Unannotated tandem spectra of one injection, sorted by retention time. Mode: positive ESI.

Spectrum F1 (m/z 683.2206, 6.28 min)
144.103 | 1000
165.902 | 794
230.102 | 794
226.948 | 778
619.088 | 778
262.226 | 746
216.102 | 730
142.065 | 714
171.061 | 698
352.129 | 698
525.216 | 698
331.169 | 682
345.139 | 682
391.226 | 682
371.166 | 667
420.757 | 651
377.888 | 619
402.299 | 619
444.173 | 587
681.443 | 587
305.909 | 571
400.011 | 571

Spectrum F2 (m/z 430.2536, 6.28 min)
311.294 | 1000
312.295 | 281
312.382 | 124
301.141 | 122
324.325 | 108
136.913 | 97
177.156 | 94
372.167 | 94
138.986 | 92
243.093 | 92
302.884 | 92
167.140 | 85
371.172 | 85
357.268 | 74
319.112 | 67
136.069 | 62

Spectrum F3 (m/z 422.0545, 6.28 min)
291.113 | 1000
273.100 | 933
258.079 | 889
274.113 | 578
105.007 | 556
319.109 | 544
420.275 | 533
257.136 | 467
292.119 | 456
230.090 | 422
250.144 | 422
365.121 | 411
212.849 | 389
259.067 | 389
276.946 | 389
105.066 | 378
243.093 | 378
330.240 | 367
106.076 | 355
140.836 | 322
359.099 | 322
188.913 | 311

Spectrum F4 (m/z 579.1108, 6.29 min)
301.141 | 1000
302.146 | 298
245.077 | 101
227.038 | 46
303.146 | 46
576.387 | 45
168.946 | 44
577.359 | 44
387.171 | 43
576.879 | 42
194.088 | 40
161.115 | 39
240.956 | 39
401.856 | 39
185.122 | 38
123.078 | 37
375.083 | 36
398.964 | 35
153.034 | 34
156.944 | 34
95.018 | 33
125.925 | 33

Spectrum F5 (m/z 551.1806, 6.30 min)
156.076 | 1000
465.239 | 907
466.251 | 883
287.148 | 826
133.985 | 721
303.146 | 640
479.262 | 628
172.057 | 616
218.066 | 558
246.728 | 546
127.041 | 535
171.061 | 535
461.109 | 535
135.841 | 511
430.385 | 511
199.096 | 500
214.114 | 500
336.406 | 500
184.100 | 488
155.062 | 477
385.181 | 477
430.166 | 477

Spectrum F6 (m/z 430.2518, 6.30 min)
311.295 | 1000
312.297 | 324
325.325 | 200
231.078 | 193
138.026 | 185
135.971 | 177
297.021 | 158
311.342 | 158
371.185 | 140
181.881 | 136
313.305 | 136
311.975 | 132
158.970 | 128
244.905 | 128
297.278 | 128
230.924 | 125
182.787 | 83
208.042 | 83

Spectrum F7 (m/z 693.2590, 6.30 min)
301.134 | 1000
244.980 | 822
535.713 | 768
413.263 | 750
246.118 | 715
371.169 | 661
419.195 | 607
496.945 | 607
545.812 | 553
677.207 | 500
310.917 | 482
266.939 | 464
407.123 | 447
658.220 | 447
256.973 | 428
469.184 | 428
381.167 | 411
435.923 | 393
329.257 | 375
537.068 | 357
409.919 | 339
514.101 | 339

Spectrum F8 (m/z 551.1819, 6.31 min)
199.094 | 1000
287.143 | 713
466.247 | 600
111.043 | 537
465.243 | 506
186.088 | 475
425.202 | 400
331.182 | 369
124.897 | 356
117.961 | 325
351.884 | 325
373.355 | 325
393.056 | 325
447.140 | 319
141.049 | 306
325.240 | 306
397.182 | 306
183.094 | 300
185.076 | 300
233.140 | 294
315.780 | 294
211.102 | 281

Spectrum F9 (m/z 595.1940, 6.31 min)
509.275 | 1000
215.082 | 698
243.122 | 698
592.841 | 656
121.031 | 583
371.175 | 573
303.138 | 541
581.008 | 541
383.901 | 500
517.809 | 468
127.035 | 458
155.072 | 458
279.090 | 458
593.364 | 458
227.120 | 448
295.094 | 437
287.148 | 427
462.869 | 417
171.063 | 406
480.931 | 406
505.711 | 406
347.151 | 396

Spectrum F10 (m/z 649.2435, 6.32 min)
647.471 | 1000
341.276 | 946
258.172 | 928
283.939 | 893
371.176 | 893
158.960 | 875
370.293 | 857
377.300 | 750
222.905 | 715
250.110 | 715
481.271 | 715
486.104 | 715
555.391 | 715
584.131 | 696
647.304 | 678
334.249 | 661
429.111 | 661
381.261 | 643
437.971 | 643
539.059 | 643
561.378 | 643
590.043 | 643

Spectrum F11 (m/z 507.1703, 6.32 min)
421.211 | 1000
505.328 | 904
231.938 | 795
386.177 | 657
461.030 | 644
421.238 | 616
383.168 | 603
301.142 | 575
305.868 | 534
342.870 | 534
471.247 | 534
371.161 | 521
435.251 | 521
423.203 | 493
144.036 | 479
230.111 | 479
233.089 | 452
425.224 | 452
403.102 | 425
436.344 | 425
171.053 | 411
232.057 | 411

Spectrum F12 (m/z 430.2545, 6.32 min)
311.291 | 1000
324.311 | 229
155.003 | 224
203.210 | 220
241.281 | 196
215.062 | 187
372.156 | 187
185.147 | 168
387.160 | 164
261.222 | 159
312.297 | 154
370.783 | 145
427.303 | 145
243.134 | 140
356.822 | 126
371.160 | 117
430.254 | 112
166.161 | 107
427.192 | 70

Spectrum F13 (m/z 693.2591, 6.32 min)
177.947 | 1000
175.943 | 958
355.151 | 936
147.076 | 914
415.216 | 914
669.415 | 894
371.179 | 872
322.904 | 809
415.175 | 809
362.324 | 787
371.150 | 745
329.236 | 723
346.250 | 723
222.156 | 702
301.138 | 702
369.363 | 702
628.400 | 681
499.847 | 638
203.052 | 596
357.145 | 596
385.165 | 574
439.209 | 553

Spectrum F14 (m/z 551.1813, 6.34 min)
425.211 | 1000
155.075 | 642
259.110 | 642
371.167 | 619
219.055 | 544
111.036 | 533
140.186 | 533
199.094 | 533
243.171 | 522
127.035 | 500
428.831 | 489
497.279 | 489
549.166 | 489
464.249 | 478
107.973 | 468
170.089 | 468
111.053 | 446
427.966 | 446
465.251 | 446
214.114 | 435
243.124 | 435
319.007 | 435

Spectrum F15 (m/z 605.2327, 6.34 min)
176.960 | 1000
315.384 | 902
541.761 | 836
386.072 | 771
536.369 | 771
356.119 | 754
371.170 | 754
438.242 | 705
347.136 | 656
196.983 | 623
410.916 | 623
128.956 | 607
372.195 | 607
302.888 | 590
603.389 | 574
305.200 | 558
431.282 | 558
599.094 | 558
515.326 | 541
565.148 | 541
561.265 | 525
259.978 | 508

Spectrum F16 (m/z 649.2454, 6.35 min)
371.161 | 1000
319.163 | 750
107.968 | 721
479.213 | 706
452.200 | 647
583.318 | 647
226.922 | 632
342.947 | 632
440.002 | 632
647.066 | 603
120.996 | 588
231.172 | 574
405.155 | 574
175.043 | 544
368.109 | 515
488.384 | 500
314.222 | 485
519.082 | 485
481.294 | 471
483.169 | 456
291.307 | 441
515.190 | 426

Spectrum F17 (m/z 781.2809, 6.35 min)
393.305 | 1000
204.074 | 982
225.892 | 877
275.016 | 860
371.170 | 842
295.929 | 824
226.940 | 807
507.138 | 772
709.844 | 754
571.154 | 684
372.164 | 649
440.164 | 632
393.096 | 597
439.142 | 597
653.980 | 579
451.134 | 561
213.148 | 544
415.849 | 544
570.274 | 544
719.336 | 526
311.042 | 509
387.128 | 509

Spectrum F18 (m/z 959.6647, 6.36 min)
372.167 | 1000
107.972 | 604
362.267 | 500
446.891 | 500
371.185 | 490
226.952 | 469
858.478 | 469
503.203 | 427
720.900 | 417
259.940 | 406
460.102 | 406
371.157 | 396
690.019 | 396
719.009 | 396
134.998 | 385
492.898 | 385
788.244 | 365
383.156 | 354
313.936 | 344
327.930 | 344
930.536 | 333
472.869 | 323

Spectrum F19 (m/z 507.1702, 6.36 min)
381.197 | 1000
371.156 | 779
505.332 | 685
259.123 | 632
171.064 | 569
188.987 | 569
372.183 | 516
246.085 | 505
243.122 | 495
139.997 | 463
203.060 | 463
259.114 | 463
422.219 | 463
181.077 | 442
382.198 | 421
435.230 | 421
220.927 | 411
139.064 | 400
155.067 | 400
214.924 | 400
232.087 | 400
462.162 | 389

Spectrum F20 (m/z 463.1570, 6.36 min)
385.291 | 1000
383.155 | 697
168.078 | 645
246.087 | 645
179.007 | 592
236.997 | 579
329.225 | 566
365.155 | 566
384.150 | 566
186.074 | 553
260.791 | 553
329.297 | 553
171.053 | 539
358.884 | 539
181.015 | 526
431.274 | 526
338.172 | 513
337.152 | 500
111.032 | 474
127.033 | 474
437.169 | 474
438.262 | 474

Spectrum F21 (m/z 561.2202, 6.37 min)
495.606 | 1000
527.358 | 982
136.934 | 963
554.856 | 907
458.801 | 852
289.168 | 834
273.815 | 797
297.330 | 778
462.286 | 778
371.174 | 723
532.825 | 723
312.830 | 685
490.312 | 667
147.081 | 648
486.288 | 648
322.053 | 630
492.726 | 630
357.152 | 611
415.341 | 593
559.366 | 574
404.246 | 519
510.048 | 519

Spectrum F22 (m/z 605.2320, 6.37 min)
166.169 | 1000
589.303 | 1000
603.373 | 919
369.167 | 796
441.150 | 776
124.087 | 735
566.563 | 735
477.128 | 714
600.882 | 714
603.417 | 653
363.207 | 633
237.911 | 612
371.158 | 612
376.870 | 612
259.084 | 551
244.149 | 531
323.197 | 511
376.986 | 388
437.242 | 388
590.134 | 388
177.111 | 347
315.288 | 184

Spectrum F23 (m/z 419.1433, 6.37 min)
127.039 | 1000
128.111 | 1000
171.061 | 939
266.017 | 919
375.242 | 878
271.184 | 817
331.819 | 817
337.104 | 817
184.046 | 796
103.927 | 694
293.132 | 694
151.144 | 674
301.100 | 653
252.068 | 551
213.928 | 408
292.075 | 367
282.781 | 102

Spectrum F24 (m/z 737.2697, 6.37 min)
371.166 | 1000
250.182 | 982
300.951 | 909
387.132 | 764
554.210 | 764
388.131 | 746
515.131 | 746
299.093 | 727
487.223 | 727
347.132 | 710
713.448 | 710
371.197 | 691
350.891 | 673
389.128 | 673
501.075 | 673
720.718 | 673
515.863 | 655
343.139 | 619
250.947 | 600
722.183 | 600
558.514 | 582
724.661 | 582

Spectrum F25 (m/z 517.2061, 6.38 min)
427.302 | 1000
489.387 | 905
397.071 | 830
385.223 | 811
491.066 | 811
315.150 | 792
133.987 | 717
395.949 | 717
371.169 | 679
406.433 | 679
436.655 | 660
363.177 | 641
324.830 | 585
419.305 | 566
156.949 | 547
349.182 | 547
433.678 | 490
349.137 | 396
372.817 | 396
191.896 | 358

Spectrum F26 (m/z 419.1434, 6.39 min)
123.080 | 1000
95.059 | 935
359.028 | 848
201.116 | 804
107.050 | 783
179.063 | 761
293.137 | 761
419.146 | 739
303.103 | 718
403.250 | 718
238.110 | 674
328.918 | 674
377.168 | 674
142.060 | 631
410.170 | 543
172.201 | 109
374.716 | 109

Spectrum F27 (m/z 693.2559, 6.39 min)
371.149 | 1000
283.269 | 968
129.984 | 778
121.871 | 730
109.100 | 683
636.678 | 683
226.945 | 651
236.923 | 635
353.255 | 635
164.927 | 619
288.978 | 619
361.192 | 619
369.148 | 619
411.824 | 603
691.452 | 603
487.241 | 587
373.163 | 571
651.122 | 571
411.303 | 540
480.839 | 540
621.592 | 540
419.183 | 524

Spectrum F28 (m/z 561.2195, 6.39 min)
371.164 | 1000
233.110 | 943
181.082 | 788
456.085 | 750
372.156 | 731
542.479 | 711
423.153 | 692
436.971 | 673
389.147 | 654
223.094 | 615
430.348 | 615
358.127 | 577
447.788 | 558
220.933 | 539
315.186 | 519
201.110 | 500
317.678 | 442
331.221 | 442
206.901 | 346
446.172 | 327
555.063 | 327
556.296 | 327

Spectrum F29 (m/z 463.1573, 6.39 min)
420.194 | 1000
437.181 | 887
378.224 | 831
132.994 | 619
383.158 | 619
419.171 | 619
186.082 | 592
276.996 | 592
150.990 | 577
398.146 | 577
199.089 | 535
441.422 | 535
208.002 | 507
243.043 | 479
246.087 | 479
439.167 | 465
458.183 | 465
435.151 | 451
210.010 | 408
257.973 | 408
337.148 | 394
295.015 | 324

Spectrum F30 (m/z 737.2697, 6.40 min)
235.242 | 1000
678.887 | 1000
697.489 | 961
134.998 | 884
107.960 | 827
458.242 | 808
159.955 | 769
371.158 | 731
589.472 | 731
590.976 | 711
703.034 | 692
359.099 | 673
387.128 | 673
460.123 | 654
719.217 | 635
351.883 | 615
683.104 | 615
372.166 | 596
664.326 | 596
261.222 | 577
320.971 | 577
431.125 | 519

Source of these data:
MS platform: maXis
Preparation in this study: Compounds diluted from 10 mM DMSO stock to 10 µM in methanol; Kinetex C18 column, 7 min water-acetonitrile gradient with 0.1% formic acid; maXis qTOF, positive ESI, data-dependent MS/MS.
This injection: run type: standard; method: Bruker maXis qTOF, positive ESI, C18 reversed phase LC-MS/MS; material: natural product library compound MLS001158477
Study: NIH Natural Products Library
